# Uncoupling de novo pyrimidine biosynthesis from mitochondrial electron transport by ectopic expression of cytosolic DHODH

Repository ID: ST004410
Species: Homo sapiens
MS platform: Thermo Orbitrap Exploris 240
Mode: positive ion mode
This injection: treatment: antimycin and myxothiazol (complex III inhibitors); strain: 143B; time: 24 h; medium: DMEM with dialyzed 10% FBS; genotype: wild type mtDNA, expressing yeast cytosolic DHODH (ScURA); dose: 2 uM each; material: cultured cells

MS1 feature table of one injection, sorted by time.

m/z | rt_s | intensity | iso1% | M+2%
148.065 | 474 | 7.9e5 | - | -
148.066 | 474 | 3.3e5 | - | -
238.045 | 474 | 3.3e5 | - | -
523.147 | 474 | 3.1e5 | - | -
511.064 | 474 | 1.8e5 | - | -
359.148 | 474 | 1.8e5 | - | -
535.121 | 474 | 1.5e5 | - | -
706.213 | 474 | 1.4e5 | - | -
330.143 | 474 | 1.1e5 | - | -
728.196 | 474 | 1.0e5 | - | -
255.232 | 474 | 6.5e4 | - | -
245.007 | 475 | 2.6e5 | - | -
254.160 | 475 | 2.1e5 | - | -
425.045 | 475 | 1.7e5 | - | -
214.099 | 475 | 1.6e5 | - | -
353.029 | 475 | 1.4e5 | - | -
421.111 | 476 | 4.1e5 | - | -
351.033 | 476 | 4.0e5 | - | -
149.057 | 476 | 3.9e5 | - | -
198.052 | 476 | 3.0e5 | - | -
207.059 | 476 | 2.7e5 | - | -
131.034 | 476 | 2.4e5 | - | -
547.077 | 476 | 1.4e5 | - | -
344.228 | 476 | 1.1e5 | - | -
263.050 | 477 | 3.1e5 | - | -
91.784 | 477 | 2.6e5 | - | -
130.159 | 477 | 1.5e5 | - | -
284.033 | 477 | 1.4e5 | - | -
148.056 | 477 | 8.5e5 | - | -
353.109 | 477 | 6.3e5 | - | -
151.096 | 477 | 5.6e5 | - | -
184.105 | 477 | 4.6e5 | - | -
331.126 | 477 | 2.7e5 | - | -
264.048 | 477 | 2.4e5 | - | -
534.099 | 477 | 2.1e5 | - | -
387.046 | 477 | 2.0e5 | - | -
86.096 | 478 | 7.5e5 | - | -
696.205 | 478 | 3.6e5 | - | -
604.177 | 478 | 1.6e5 | - | -
146.081 | 478 | 1.4e5 | - | -
99.055 | 478 | 1.4e5 | - | -
98.984 | 479 | 5.0e5 | - | -
263.054 | 479 | 3.5e5 | - | -
368.106 | 479 | 8.8e4 | - | -
367.108 | 480 | 2.7e5 | - | -
63.092 | 480 | 1.6e5 | - | -
183.161 | 480 | 1.6e5 | - | -
733.272 | 481 | 5.3e5 | - | -
561.197 | 481 | 4.5e5 | - | -
395.099 | 481 | 4.3e5 | - | -
88.039 | 481 | 4.1e5 | - | -
226.928 | 481 | 3.4e5 | - | -
187.126 | 481 | 3.3e5 | - | -
652.729 | 481 | 2.8e5 | - | -
481.156 | 481 | 2.6e5 | - | -
386.113 | 481 | 2.4e5 | - | -
294.580 | 481 | 2.4e5 | - | -
570.112 | 481 | 1.9e5 | - | -
71.073 | 481 | 1.8e5 | - | -
477.646 | 481 | 1.6e5 | - | -
60.081 | 481 | 1.5e5 | - | -
91.785 | 482 | 6.4e5 | - | -
592.162 | 482 | 2.3e5 | - | -
378.124 | 482 | 2.3e5 | - | -
298.186 | 482 | 1.9e5 | - | -
368.137 | 483 | 9.8e5 | - | -
572.187 | 483 | 9.1e5 | - | -
60.044 | 483 | 5.9e5 | - | -
226.926 | 483 | 4.8e5 | - | -
641.739 | 483 | 4.0e5 | - | -
634.196 | 483 | 3.2e5 | - | -
390.103 | 483 | 2.7e5 | - | -
61.134 | 483 | 2.5e5 | - | -
175.096 | 483 | 1.9e5 | - | -
560.217 | 483 | 1.8e5 | - | -
252.144 | 483 | 1.4e5 | - | -
199.180 | 483 | 1.2e5 | - | -
367.127 | 484 | 9.1e5 | - | -
377.151 | 484 | 5.2e5 | - | -
480.654 | 484 | 4.3e5 | - | -
703.747 | 484 | 2.1e5 | - | -
449.088 | 484 | 2.0e5 | - | -
405.095 | 484 | 1.9e5 | - | -
184.138 | 484 | 1.9e5 | - | -
131.070 | 484 | 1.9e5 | - | -
283.175 | 484 | 1.4e5 | - | -
297.588 | 485 | 5.5e5 | - | -
327.572 | 486 | 1.5e5 | - | -
291.253 | 486 | 1.5e5 | - | -
222.029 | 487 | 4.9e5 | - | -
184.086 | 487 | 4.1e5 | - | -
118.061 | 487 | 2.4e5 | - | -
308.579 | 487 | 1.9e5 | - | -
401.216 | 487 | 1.4e5 | - | -
345.106 | 487 | 1.2e5 | - | -
279.093 | 487 | 8.7e4 | - | -
361.183 | 487 | 7.2e4 | - | -
381.104 | 488 | 3.5e5 | - | -
162.076 | 488 | 3.3e5 | - | -
417.143 | 488 | 2.5e5 | - | -
382.019 | 488 | 1.8e5 | - | -
841.534 | 488 | 1.5e5 | - | -
400.244 | 488 | 1.3e5 | - | -
184.028 | 488 | 7.1e4 | - | -
284.033 | 489 | 2.3e5 | - | -
548.172 | 489 | 1.9e5 | - | -
375.090 | 489 | 1.4e5 | - | -
514.143 | 489 | 1.3e5 | - | -
535.121 | 489 | 1.3e5 | - | -
332.186 | 489 | 1.2e5 | - | -
219.097 | 489 | 1.1e5 | - | -
272.258 | 489 | 9.5e4 | - | -
176.092 | 489 | 8.2e4 | - | -
89.107 | 489 | 7.1e4 | - | -
129.066 | 489 | 6.7e4 | - | -
274.069 | 490 | 2.8e5 | - | -
218.150 | 490 | 1.8e5 | - | -
403.085 | 490 | 1.0e5 | - | -
249.108 | 490 | 8.9e4 | - | -
235.080 | 490 | 6.8e4 | - | -
296.051 | 490 | 6.1e4 | - | -
330.073 | 490 | 7.8e5 | 14 | -
146.165 | 490 | 7.4e5 | - | -
519.179 | 490 | 1.8e5 | - | -
485.130 | 490 | 1.3e5 | - | -
582.211 | 490 | 1.0e5 | - | -
507.112 | 490 | 9.2e4 | - | -
792.158 | 490 | 9.2e4 | - | -
169.058 | 491 | 1.7e5 | - | -
416.112 | 491 | 1.5e5 | - | -
228.037 | 491 | 1.1e5 | - | -
568.185 | 491 | 1.1e5 | - | -
814.141 | 491 | 5.9e4 | - | -
234.077 | 492 | 9.3e5 | - | -
241.155 | 492 | 3.1e5 | - | -
358.164 | 492 | 2.8e5 | - | -
306.181 | 492 | 2.7e5 | - | -
250.051 | 492 | 2.4e5 | - | -
456.201 | 492 | 2.2e5 | - | -
246.156 | 492 | 2.1e5 | - | -
184.087 | 492 | 1.8e5 | - | -
176.103 | 492 | 1.5e5 | - | -
423.183 | 492 | 1.2e5 | - | -
315.159 | 492 | 1.1e5 | - | -
340.028 | 492 | 9.9e4 | - | -
388.254 | 492 | 9.5e4 | - | -
115.964 | 492 | 8.3e4 | - | -
576.193 | 492 | 8.0e4 | - | -
248.161 | 492 | 7.6e4 | - | -
264.055 | 492 | 6.6e4 | - | -
285.206 | 492 | 6.2e4 | - | -
120.066 | 493 | 8.8e5 | - | -
116.071 | 493 | 2.1e5 | - | -
72.081 | 493 | 1.9e5 | - | -
156.991 | 493 | 1.6e5 | - | -
112.087 | 493 | 1.5e5 | - | -
100.112 | 493 | 1.4e5 | - | -
212.088 | 493 | 1.4e5 | - | -
148.073 | 493 | 1.4e5 | - | -
102.091 | 493 | 1.4e5 | - | -
148.056 | 493 | 1.4e5 | - | -
306.076 | 493 | 1.2e5 | - | -
275.053 | 493 | 1.1e5 | - | -
106.086 | 493 | 1.1e5 | - | -
166.086 | 493 | 1.0e5 | - | -
148.064 | 493 | 9.4e4 | - | -
95.060 | 493 | 8.5e4 | - | -
178.123 | 493 | 8.4e4 | - | -
131.118 | 493 | 8.1e4 | - | -
257.153 | 493 | 8.0e4 | - | -
448.166 | 493 | 7.9e4 | - | -
158.986 | 493 | 7.0e4 | - | -
172.133 | 493 | 6.4e4 | - | -
791.155 | 494 | 2.8e5 | - | -
755.142 | 494 | 2.1e5 | 41 | -
813.137 | 494 | 2.0e5 | - | -
192.024 | 494 | 1.5e5 | - | -
348.070 | 494 | 1.5e5 | - | -
285.119 | 494 | 1.0e5 | - | -
774.774 | 494 | 8.1e4 | - | -
159.076 | 494 | 6.4e4 | - | -
381.080 | 495 | 1.1e5 | - | -
840.451 | 495 | 8.2e4 | - | -
324.046 | 495 | 7.6e4 | - | -
172.097 | 495 | 7.5e4 | - | -
490.177 | 496 | 2.1e5 | - | -
276.167 | 496 | 8.8e4 | - | -
355.012 | 496 | 8.4e4 | - | -
400.051 | 496 | 6.9e4 | - | -
293.084 | 496 | 6.7e4 | - | -
365.106 | 497 | 9.8e5 | 14 | -
378.069 | 497 | 1.9e5 | - | -
442.186 | 497 | 1.1e5 | - | -
610.232 | 497 | 7.0e4 | - | -
320.079 | 497 | 6.9e4 | - | -
489.193 | 497 | 6.0e4 | - | -
161.096 | 497 | 5.9e4 | - | -
250.093 | 498 | 3.8e5 | 16 | -
869.751 | 498 | 1.3e5 | - | -
336.140 | 498 | 1.2e5 | - | -
